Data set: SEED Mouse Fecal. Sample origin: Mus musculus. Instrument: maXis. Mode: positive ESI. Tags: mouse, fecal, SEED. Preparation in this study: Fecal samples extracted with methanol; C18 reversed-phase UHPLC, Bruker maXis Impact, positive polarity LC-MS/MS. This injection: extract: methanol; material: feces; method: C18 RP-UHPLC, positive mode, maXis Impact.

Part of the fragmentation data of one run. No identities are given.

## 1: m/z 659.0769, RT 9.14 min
87.042	4
89.058	5
99.079	5
103.036	3
108.082	4
115.072	8
117.088	14
123.038	4
133.083	7
137.054	4
157.118	5
175.128	11
177.109	4
181.078	4
195.095	3
197.073	4
233.168	6
329.147	3
341.147	4
363.154	4
371.232	3
389.242	8
396.212	4
447.280	10
454.253	4
483.277	4
505.321	7
512.290	3
563.362	6
570.331	3
595.311	3
621.398	5
653.364	3
657.398	5
657.489	4
659.074	100

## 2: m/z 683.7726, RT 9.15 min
87.043	4
89.059	3
99.078	3
108.084	2
115.073	3
117.089	11
123.040	2
133.083	5
137.055	2
157.118	3
175.129	7
177.110	4
233.169	3
313.191	2
331.199	2
389.242	4
404.229	2
433.253	2
447.281	4
481.252	3
491.290	2
505.321	4
549.337	3
563.364	3
621.398	3
665.420	2
669.386	2
679.444	2
681.416	3
683.766	100

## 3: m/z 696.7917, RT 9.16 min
87.043	22
89.058	18
99.079	30
115.072	36
117.088	68
123.038	22
133.083	51
157.119	22
166.087	15
175.129	54
177.108	22
233.169	34
313.192	18
389.244	47
433.261	16
447.285	47
455.264	18
481.251	22
484.279	21
491.302	15
505.323	36
513.304	16
542.320	22
563.365	37
597.330	19
600.366	19
621.405	36
629.383	21
655.373	23
679.442	28
693.099	77
693.432	100
693.766	84
694.101	26

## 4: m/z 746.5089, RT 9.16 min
87.042	17
99.078	23
108.084	16
115.073	29
117.089	100
118.092	13
133.084	18
157.101	20
157.119	29
175.129	71
177.111	13
186.120	25
233.169	41
291.210	13
313.191	20
331.202	27
371.231	17
389.242	78
390.244	17
445.269	12
447.282	78
448.284	17
503.306	11
505.323	72
506.327	18
561.349	14
563.361	50
564.369	16
621.404	45
622.404	16
679.443	35
680.449	15
737.484	40
738.490	14
744.449	19
744.783	11

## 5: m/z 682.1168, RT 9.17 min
87.043	31
89.058	32
99.078	31
115.073	42
117.088	100
133.083	39
157.118	39
166.087	20
175.129	86
177.107	20
197.074	22
233.169	33
371.230	21
389.242	57
433.251	36
437.225	22
447.284	52
481.255	24
491.289	29
505.321	50
549.337	23
553.305	20
563.359	42
607.377	25
611.351	26
621.402	32
637.395	20
669.388	26
678.424	28
678.756	39
679.090	44
679.421	75
679.668	91
679.922	44
680.170	30
680.428	29

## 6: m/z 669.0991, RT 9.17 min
87.043	4
89.059	2
99.079	4
115.073	5
117.089	9
123.039	3
133.083	6
157.119	3
175.130	7
177.108	3
181.079	2
233.169	3
313.193	2
331.202	2
389.237	3
393.199	3
447.280	4
477.292	2
505.321	4
553.305	2
563.359	2
621.393	2
625.361	2
637.396	2
653.395	2
666.068	2
666.404	3
667.404	2
669.091	100

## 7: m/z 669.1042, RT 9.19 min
87.043	3
89.059	3
99.080	3
108.085	2
115.074	4
117.090	7
133.085	4
157.121	4
175.131	7
177.110	3
233.171	3
313.196	2
382.223	2
389.246	4
393.205	2
437.229	3
440.265	2
447.282	4
451.248	2
469.282	2
498.302	2
505.326	4
553.310	2
563.363	3
611.352	2
621.411	2
625.370	2
669.097	100

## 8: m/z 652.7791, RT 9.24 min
87.045	19
99.080	25
115.075	24
117.091	64
133.086	20
144.078	14
157.122	26
166.090	15
175.132	48
177.112	19
233.175	32
313.197	23
331.208	26
349.181	34
360.210	15
371.239	21
389.247	61
393.209	16
407.222	19
418.251	18
447.289	63
448.293	18
465.266	17
505.329	49
534.332	17
563.370	35
581.348	20
621.410	38
639.392	29
649.081	36
649.419	100
649.755	47

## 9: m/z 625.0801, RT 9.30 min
477.986	5
540.001	12
622.023	100
623.027	18
625.075	24

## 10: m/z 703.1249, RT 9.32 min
87.044	3
89.059	3
99.080	3
108.085	1
115.074	3
117.090	7
123.041	2
133.085	4
144.076	2
157.121	3
175.130	6
177.111	2
233.172	2
389.244	3
433.254	2
437.229	2
447.286	4
481.259	2
491.299	2
505.324	4
520.319	2
549.341	2
563.370	2
607.386	2
611.352	2
621.411	3
665.429	1
669.397	2
679.451	2
703.120	100

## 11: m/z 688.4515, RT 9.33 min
87.043	3
89.059	2
99.080	3
115.075	4
117.090	8
123.040	2
133.084	5
157.121	3
175.131	5
177.110	3
233.172	3
329.154	1
361.216	1
389.241	2
391.226	1
393.208	2
419.257	1
437.232	2
447.281	3
449.269	2
469.283	1
505.328	2
563.368	2
621.408	2
681.435	1
683.411	1
685.426	2
688.445	100

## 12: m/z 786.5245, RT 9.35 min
99.079	1
115.074	1
117.089	4
133.084	1
157.102	1
157.119	1
175.130	3
177.111	1
186.121	2
215.143	1
233.171	1
313.194	1
331.205	1
371.236	1
389.246	3
390.247	1
447.286	4
448.289	1
503.312	1
505.326	3
506.326	1
561.351	1
563.367	3
564.371	1
619.393	1
621.408	3
622.411	1
679.448	2
680.452	1
737.489	2
738.495	1
786.525	100

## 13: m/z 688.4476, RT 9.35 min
87.043	3
89.058	2
99.080	4
115.074	3
117.089	6
123.039	1
133.084	4
157.120	3
166.088	2
175.130	6
177.109	2
186.120	1
233.172	3
331.203	1
382.216	1
389.245	4
393.203	2
411.238	2
440.263	1
447.284	4
469.281	2
498.300	2
505.323	4
527.321	2
553.315	2
563.368	2
567.323	2
621.408	3
625.365	2
669.389	2
679.449	3
683.408	2
688.442	100

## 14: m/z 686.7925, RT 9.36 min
87.043	16
89.058	12
99.079	29
108.084	11
115.074	24
117.089	56
133.084	30
157.120	22
175.130	38
177.109	17
233.171	26
313.195	11
329.152	12
331.203	12
389.243	33
393.202	22
411.241	12
437.231	13
440.258	12
447.285	36
469.280	14
505.327	28
527.322	15
563.364	25
621.408	19
625.367	13
669.390	11
679.451	16
683.099	42
683.176	22
683.430	100
683.676	21
683.770	42
684.105	18
684.430	12

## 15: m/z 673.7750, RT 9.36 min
87.043	2
89.059	3
99.080	4
115.074	4
117.089	7
133.084	5
157.120	4
175.130	6
177.110	2
197.112	2
233.171	2
313.194	2
371.230	2
389.243	4
393.204	2
407.221	2
419.252	2
447.277	3
505.319	3
563.365	3
567.328	2
621.408	2
671.917	8
672.168	12
673.767	100

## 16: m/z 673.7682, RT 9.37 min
87.042	4
89.059	2
99.078	3
108.084	2
115.073	3
117.089	8
133.083	4
157.119	3
175.128	6
177.110	2
233.169	3
313.190	2
349.177	2
371.225	2
389.237	4
393.200	2
407.217	2
418.244	2
447.278	5
476.284	2
505.319	4
509.282	2
563.358	4
567.321	2
581.337	2
621.402	3
625.363	2
639.372	2
671.913	7
672.164	10
673.761	100

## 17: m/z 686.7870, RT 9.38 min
99.079	13
115.073	13
117.089	43
133.082	14
144.074	11
157.118	19
175.129	27
177.108	10
186.120	10
233.170	15
313.193	11
371.231	10
389.241	27
393.198	14
411.236	10
440.256	11
447.281	33
469.276	9
498.297	10
505.319	30
527.318	12
556.839	10
563.364	25
567.324	9
621.401	21
625.364	14
679.444	17
683.093	57
683.170	12
683.426	100
683.673	12
683.763	55
684.097	15
684.422	11

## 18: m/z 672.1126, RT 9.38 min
87.043	33
89.058	26
99.078	31
115.073	28
117.089	100
133.083	40
157.120	32
175.129	73
177.108	33
233.169	35
331.202	22
349.177	32
371.228	27
389.238	59
393.200	26
418.241	25
447.279	54
465.254	23
505.319	42
534.326	20
563.356	48
621.399	44
625.359	22
639.376	23
668.419	37
668.751	93
669.088	52
669.422	25

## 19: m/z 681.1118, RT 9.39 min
87.042	27
89.058	18
99.078	45
115.073	53
117.088	100
133.083	47
144.074	19
157.117	31
166.085	18
175.129	89
177.108	21
233.169	31
313.191	27
389.243	63
393.201	47
411.235	23
440.258	22
447.281	67
451.242	20
469.277	25
498.298	25
505.323	65
509.278	20
527.317	34
556.338	20
563.362	52
567.320	27
585.356	23
614.381	21
621.400	35
625.359	26
659.419	18
678.086	45
678.419	36
678.754	24
679.442	47

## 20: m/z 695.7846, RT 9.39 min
87.042	27
89.059	21
99.078	40
108.084	21
115.073	36
117.089	100
133.082	40
157.118	32
175.129	64
177.110	24
186.120	22
233.170	45
389.242	42
433.252	22
437.224	30
447.281	66
462.269	27
491.285	28
495.267	23
505.321	56
506.326	21
549.333	33
563.363	43
578.349	23
607.372	20
621.400	49
669.387	31
673.425	41
673.763	49
674.094	30
679.444	43
692.091	33
692.424	86
692.758	89
693.096	39
693.428	27

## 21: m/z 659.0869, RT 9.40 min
87.041	3
89.057	3
99.077	4
108.082	2
115.072	3
117.087	8
123.037	2
133.081	4
157.117	3
175.127	5
177.107	2
233.167	3
305.147	2
313.188	2
331.196	2
349.171	2
389.237	4
403.231	2
407.212	2
425.247	2
447.274	4
454.268	2
483.289	2
505.315	4
563.356	3
581.333	2
621.396	3
639.371	2
653.383	2
659.080	100

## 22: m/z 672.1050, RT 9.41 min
99.077	23
115.072	28
117.088	61
133.081	23
157.117	20
175.126	42
177.107	15
233.167	27
313.188	21
331.195	16
349.172	23
371.226	15
389.235	50
407.210	17
418.238	25
447.273	53
448.279	15
476.279	25
505.315	45
506.321	15
523.290	16
534.320	17
563.353	35
581.332	17
621.392	33
639.368	22
668.412	60
668.746	100
669.079	75
669.415	22
669.749	14

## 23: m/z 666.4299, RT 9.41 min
87.041	34
89.057	27
99.077	52
115.072	47
117.088	100
123.038	26
133.081	51
157.117	43
175.127	69
177.107	32
186.118	20
233.166	34
313.187	33
331.195	31
349.172	52
360.199	22
371.228	23
389.234	93
407.211	32
418.241	32
429.266	21
447.275	88
465.251	27
476.278	31
505.313	78
523.286	29
534.318	38
535.324	21
563.352	79
564.355	21
581.330	45
621.396	54
639.372	49
644.073	22
663.402	46
663.738	34

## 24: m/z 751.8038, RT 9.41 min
87.041	1
89.057	2
99.077	3
115.072	2
117.087	5
133.082	4
144.071	1
157.118	2
166.084	1
175.127	4
177.107	2
233.167	2
349.170	1
393.197	1
433.248	1
447.270	1
469.273	1
477.284	1
505.312	1
563.348	1
593.364	1
607.371	1
651.401	1
683.392	1
695.430	1
697.421	1
709.443	1
725.445	1
737.463	1
751.801	100

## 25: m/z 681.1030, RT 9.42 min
87.042	25
99.078	40
103.036	37
115.072	37
117.087	100
123.038	29
133.080	33
157.117	40
175.127	61
177.106	19
186.118	19
197.071	25
233.169	40
371.221	23
389.237	61
393.198	56
440.255	26
447.276	79
451.235	25
469.273	32
498.292	28
505.317	58
556.334	19
563.355	53
621.392	41
625.354	33
658.748	48
659.078	54
659.415	26
663.422	20
677.413	23
677.744	56
678.075	61
678.415	38
679.153	20
679.430	43

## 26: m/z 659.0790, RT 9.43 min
87.040	3
89.057	3
99.077	2
115.071	3
117.086	8
133.080	3
157.114	3
175.126	6
233.165	3
305.142	1
313.185	2
331.194	2
363.184	3
367.205	2
371.224	2
389.233	6
396.224	2
409.247	1
425.243	2
447.274	5
454.262	2
483.281	3
505.310	5
506.312	1
512.301	2
541.323	2
563.350	4
570.341	2
581.323	2
595.339	2
621.391	3
653.383	2
659.074	100

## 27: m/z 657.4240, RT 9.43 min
87.041	17
99.076	28
115.069	22
117.086	70
133.081	25
157.116	24
175.125	58
177.107	15
233.165	26
305.144	17
313.182	19
331.196	16
389.233	54
396.224	23
407.206	15
421.223	17
425.245	23
447.274	66
448.280	17
454.260	17
483.283	23
505.314	47
512.301	19
541.323	18
563.353	39
570.339	16
595.342	17
621.392	35
653.383	35
653.729	33
654.065	100
654.397	63
654.738	24

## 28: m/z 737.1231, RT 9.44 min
87.040	2
89.057	2
99.077	3
115.071	2
117.086	5
133.081	4
144.070	1
157.115	2
175.125	4
177.105	3
233.165	2
349.168	1
377.199	1
389.223	1
419.241	1
433.251	1
447.267	1
454.261	1
477.277	1
505.303	1
535.321	1
563.340	1
621.384	1
623.374	1
637.388	1
651.395	1
683.400	1
697.401	1
737.119	100

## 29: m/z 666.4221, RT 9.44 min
87.040	30
99.077	21
103.035	23
115.071	41
117.086	95
123.036	35
133.081	43
157.116	45
175.125	54
195.098	20
197.071	21
233.165	43
313.185	35
331.190	33
349.168	45
371.225	24
389.232	83
391.180	21
407.207	21
418.236	28
438.267	21
447.271	100
448.282	21
505.310	80
563.344	68
621.387	71
622.391	20
639.367	28
644.066	26
644.398	33
644.731	24
648.739	22
650.392	20
663.059	26
663.394	33
663.732	27

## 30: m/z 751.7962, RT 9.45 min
87.041	2
89.056	2
99.077	3
115.071	2
117.087	5
133.081	3
144.071	1
157.115	2
166.083	1
175.126	4
177.105	2
233.163	1
389.231	2
419.229	1
433.259	1
447.272	3
477.264	1
505.311	2
506.284	1
535.304	1
549.331	1
563.351	2
564.323	2
571.330	1
583.303	1
593.346	2
621.392	2
651.385	2
665.408	1
679.426	2
699.384	1
709.429	1
723.457	1
737.465	2
751.794	100
